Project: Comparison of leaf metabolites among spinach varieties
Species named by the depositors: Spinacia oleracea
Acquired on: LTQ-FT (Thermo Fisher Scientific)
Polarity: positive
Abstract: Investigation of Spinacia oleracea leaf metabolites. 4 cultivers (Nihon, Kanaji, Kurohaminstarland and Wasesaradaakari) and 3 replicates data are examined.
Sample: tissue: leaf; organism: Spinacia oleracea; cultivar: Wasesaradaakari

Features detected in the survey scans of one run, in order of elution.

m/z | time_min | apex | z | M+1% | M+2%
554.082 | 27.96 | 1.3e4 | - | - | -
609.299 | 27.96 | 9.7e3 | - | - | -
142.097 | 28.00 | 3.5e4 | - | - | -
536.126 | 28.00 | 1.6e4 | - | - | -
534.608 | 28.00 | 1.0e4 | - | - | -
1143.383 | 28.03 | 2.2e4 | - | - | -
535.079 | 28.03 | 1.8e4 | - | - | -
267.549 | 28.03 | 1.2e4 | - | - | -
348.571 | 28.06 | 1.3e4 | - | - | -
394.324 | 28.06 | 1.2e4 | - | - | -
236.184 | 28.09 | 3.4e4 | - | - | -
970.690 | 28.09 | 2.0e4 | - | - | -
971.476 | 28.09 | 1.1e4 | 1 | 75 | -
610.211 | 28.09 | 9.9e3 | - | - | -
266.232 | 28.12 | 3.4e4 | - | - | -
609.263 | 28.12 | 1.2e4 | - | - | -
359.076 | 28.12 | 1.2e4 | - | - | -
525.714 | 28.16 | 2.1e4 | - | - | -
378.041 | 28.16 | 1.5e4 | - | - | -
249.206 | 28.16 | 1.5e4 | - | - | -
733.379 | 28.16 | 1.5e4 | - | - | -
809.358 | 28.16 | 1.3e4 | - | - | -
988.449 | 28.16 | 9.6e3 | - | - | -
971.425 | 28.19 | 3.3e4 | 1 | 32 | -
971.396 | 28.19 | 2.5e4 | - | - | -
391.284 | 28.19 | 8.8e3 | - | - | -
376.042 | 28.24 | 1.8e4 | - | - | -
198.185 | 28.24 | 1.1e4 | - | - | -
188.019 | 28.24 | 9.6e3 | - | - | -
380.023 | 28.24 | 6.5e3 | - | - | -
207.159 | 28.27 | 7.6e3 | - | - | -
236.184 | 28.31 | 2.5e4 | - | - | -
142.098 | 28.31 | 1.8e4 | - | - | -
522.096 | 28.34 | 9.0e3 | - | - | -
609.299 | 28.34 | 6.0e3 | - | - | -
142.097 | 28.37 | 2.7e4 | - | - | -
469.353 | 28.37 | 1.5e4 | - | - | -
609.264 | 28.37 | 1.2e4 | - | - | -
470.357 | 28.37 | 8.3e3 | - | - | -
811.381 | 28.37 | 6.8e3 | - | - | -
143.118 | 28.41 | 6.3e3 | - | - | -
188.017 | 28.46 | 8.0e3 | - | - | -
744.801 | 28.50 | 1.5e4 | 2 | 97 | -
679.368 | 28.53 | 4.0e4 | 1 | 42 | -
999.479 | 28.53 | 1.9e4 | - | - | -
1131.518 | 28.53 | 1.7e4 | - | - | -
378.031 | 28.57 | 2.4e4 | - | - | -
1103.698 | 28.57 | 7.0e3 | - | - | -
379.038 | 28.61 | 3.0e4 | - | - | -
1145.535 | 28.65 | 2.5e4 | 1 | 53 | -
224.185 | 28.65 | 1.6e4 | - | - | -
1013.494 | 28.65 | 1.1e4 | - | - | -
266.232 | 28.70 | 3.9e4 | - | - | -
236.184 | 28.70 | 2.7e4 | - | - | -
249.206 | 28.70 | 1.7e4 | - | - | -
810.950 | 28.70 | 4.1e3 | - | - | -
1059.536 | 28.74 | 3.5e4 | - | - | -
376.029 | 28.74 | 2.0e4 | - | - | -
235.182 | 28.74 | 1.5e4 | - | - | -
810.398 | 28.74 | 1.1e4 | - | - | -
897.485 | 28.78 | 3.3e4 | - | - | -
1294.604 | 28.78 | 3.1e4 | 1 | 54 | -
658.266 | 28.78 | 2.0e4 | - | - | -
394.334 | 28.78 | 9.5e3 | - | - | -
188.019 | 28.81 | 9.7e3 | - | - | -
377.041 | 28.85 | 4.3e4 | - | - | -
142.097 | 28.88 | 2.3e4 | - | - | -
317.065 | 28.93 | 3.2e4 | - | - | -
469.353 | 28.93 | 2.5e4 | - | - | -
524.706 | 28.97 | 1.5e4 | - | - | -
609.262 | 29.00 | 1.4e4 | - | - | -
249.206 | 29.04 | 1.3e4 | - | - | -
807.342 | 29.04 | 6.7e3 | - | - | -
376.042 | 29.08 | 1.5e4 | - | - | -
324.207 | 29.08 | 7.2e3 | - | - | -
142.096 | 29.08 | 4.4e3 | - | - | -
236.184 | 29.11 | 2.9e4 | - | - | -
810.433 | 29.11 | 1.1e4 | - | - | -
142.097 | 29.16 | 2.3e4 | - | - | -
347.075 | 29.20 | 2.7e4 | - | - | -
380.040 | 29.20 | 4.7e3 | - | - | -
266.232 | 29.24 | 3.6e4 | - | - | -
236.184 | 29.24 | 3.0e4 | - | - | -
198.185 | 29.24 | 1.3e4 | - | - | -
224.185 | 29.24 | 1.3e4 | - | - | -
359.076 | 29.24 | 9.6e3 | - | - | -
394.323 | 29.24 | 8.9e3 | - | - | -
143.118 | 29.24 | 6.6e3 | - | - | -
570.325 | 29.30 | 5.7e3 | - | - | -
971.448 | 29.39 | 3.7e4 | 1 | 46 | -
525.714 | 29.39 | 1.1e4 | - | - | -
932.923 | 29.43 | 3.1e4 | - | - | -
379.038 | 29.43 | 2.5e4 | - | - | -
609.263 | 29.43 | 1.3e4 | - | - | -
415.197 | 29.43 | 1.3e4 | - | - | -
812.417 | 29.43 | 9.2e3 | - | - | -
811.381 | 29.43 | 6.7e3 | - | - | -
1087.574 | 29.46 | 1.7e4 | 2 | 128 | -
932.761 | 29.46 | 1.5e4 | - | - | -
553.261 | 29.46 | 6.9e3 | - | - | -
932.207 | 29.50 | 2.0e4 | - | - | -
224.185 | 29.50 | 1.2e4 | - | - | -
280.248 | 29.50 | 7.8e3 | - | - | -
1123.677 | 29.50 | 7.7e3 | - | - | -
378.042 | 29.50 | 7.7e3 | - | - | -
932.733 | 29.50 | 7.5e3 | 3 | 198 | -
932.351 | 29.54 | 3.9e4 | - | - | -
932.331 | 29.54 | 9.8e3 | - | - | -
932.903 | 29.54 | 9.4e3 | - | - | -
381.035 | 29.57 | 1.5e4 | - | - | -
379.038 | 29.62 | 3.2e4 | - | - | -
811.905 | 29.62 | 8.7e3 | - | - | -
1087.404 | 29.66 | 1.6e4 | 3 | 170 | -
188.019 | 29.66 | 9.0e3 | - | - | -
974.531 | 29.69 | 1.9e4 | - | - | -
553.594 | 29.72 | 7.2e3 | - | - | -
266.232 | 29.76 | 3.2e4 | - | - | -
1087.907 | 29.76 | 2.4e4 | - | - | -
1088.242 | 29.76 | 2.1e4 | - | - | -
470.357 | 29.76 | 1.4e4 | - | - | -
304.641 | 29.76 | 8.4e3 | - | - | -
810.450 | 29.76 | 5.7e3 | - | - | -
610.266 | 29.80 | 5.3e3 | - | - | -
810.900 | 29.85 | 1.6e4 | - | - | -
1013.496 | 29.88 | 1.6e4 | - | - | -
249.206 | 29.88 | 1.5e4 | - | - | -
382.029 | 29.88 | 9.1e3 | - | - | -
143.118 | 29.88 | 8.1e3 | - | - | -
1145.535 | 29.92 | 4.6e4 | 1 | 59 | -
678.779 | 29.92 | 4.3e4 | 2 | 62 | -
1297.050 | 29.92 | 2.0e4 | - | - | -
671.293 | 29.92 | 1.4e4 | - | - | -
394.313 | 29.92 | 9.0e3 | - | - | -
812.419 | 29.92 | 5.3e3 | - | - | -
266.232 | 29.96 | 3.1e4 | - | - | -
142.097 | 30.00 | 2.5e4 | - | - | -
378.026 | 30.00 | 1.7e4 | - | - | -
224.185 | 30.00 | 1.4e4 | - | - | -
377.041 | 30.04 | 4.5e4 | - | - | -
609.263 | 30.04 | 1.3e4 | - | - | -
541.281 | 30.09 | 2.2e4 | - | - | -
1123.676 | 30.09 | 1.0e4 | - | - | -
1087.906 | 30.09 | 7.1e3 | - | - | -
236.183 | 30.13 | 2.8e4 | - | - | -
469.353 | 30.13 | 2.7e4 | - | - | -
235.177 | 30.13 | 1.7e4 | - | - | -
188.019 | 30.13 | 9.7e3 | - | - | -
988.474 | 30.13 | 7.7e3 | - | - | -
612.758 | 30.24 | 2.4e4 | - | - | -
1013.494 | 30.24 | 2.3e4 | - | - | -
679.368 | 30.24 | 1.3e4 | - | - | -
189.018 | 30.24 | 6.2e3 | - | - | -
810.953 | 30.24 | 5.4e3 | - | - | -
376.042 | 30.28 | 2.0e4 | - | - | -
683.160 | 30.33 | 4.6e4 | - | - | -
377.041 | 30.33 | 3.8e4 | - | - | -
699.155 | 30.33 | 3.3e4 | - | - | -
376.029 | 30.33 | 1.9e4 | - | - | -
609.264 | 30.33 | 1.5e4 | - | - | -
239.212 | 30.37 | 5.3e3 | - | - | -
955.453 | 30.44 | 4.1e4 | 1 | 43 | -
142.097 | 30.44 | 2.5e4 | - | - | -
810.399 | 30.44 | 1.7e4 | 2 | 90 | -
972.427 | 30.44 | 1.4e4 | - | - | -
972.456 | 30.44 | 1.3e4 | - | - | -
439.346 | 30.44 | 8.4e3 | - | - | -
517.717 | 30.47 | 3.8e4 | 2 | 52 | -
967.197 | 30.47 | 1.9e4 | - | - | -
972.981 | 30.47 | 1.1e4 | - | - | -
810.448 | 30.47 | 5.3e3 | - | - | -
967.030 | 30.50 | 2.2e4 | 2 | 63 | -
810.934 | 30.50 | 6.8e3 | - | - | -
968.945 | 30.56 | 1.9e4 | - | - | -
967.367 | 30.56 | 1.4e4 | - | - | -
692.678 | 30.56 | 1.2e4 | - | - | -
793.365 | 30.56 | 9.5e3 | - | - | -
551.352 | 30.56 | 5.0e3 | - | - | -
969.147 | 30.64 | 3.7e4 | - | - | -
713.144 | 30.64 | 2.8e4 | 1 | 39 | -
235.182 | 30.64 | 1.6e4 | - | - | -
808.277 | 30.64 | 1.1e4 | - | - | -
808.086 | 30.64 | 9.3e3 | - | - | -
969.748 | 30.67 | 3.9e4 | - | - | -
807.623 | 30.67 | 2.9e4 | - | - | -
188.019 | 30.67 | 9.2e3 | - | - | -
236.184 | 30.71 | 3.7e4 | - | - | -
811.919 | 30.71 | 2.4e4 | - | - | -
818.412 | 30.71 | 5.3e3 | - | - | -
970.148 | 30.74 | 2.2e4 | - | - | -
249.206 | 30.74 | 1.6e4 | - | - | -
807.920 | 30.74 | 9.1e3 | 3 | 79 | -
807.753 | 30.74 | 8.3e3 | 2 | 87 | -
324.207 | 30.74 | 5.8e3 | - | - | -
266.232 | 30.78 | 3.6e4 | - | - | -
969.948 | 30.78 | 3.2e4 | - | - | -
1013.569 | 30.78 | 2.1e4 | - | - | -
844.976 | 30.82 | 1.3e4 | - | - | -
807.775 | 30.82 | 1.1e4 | - | - | -
844.140 | 30.87 | 3.5e4 | - | - | -
844.809 | 30.87 | 2.2e4 | - | - | -
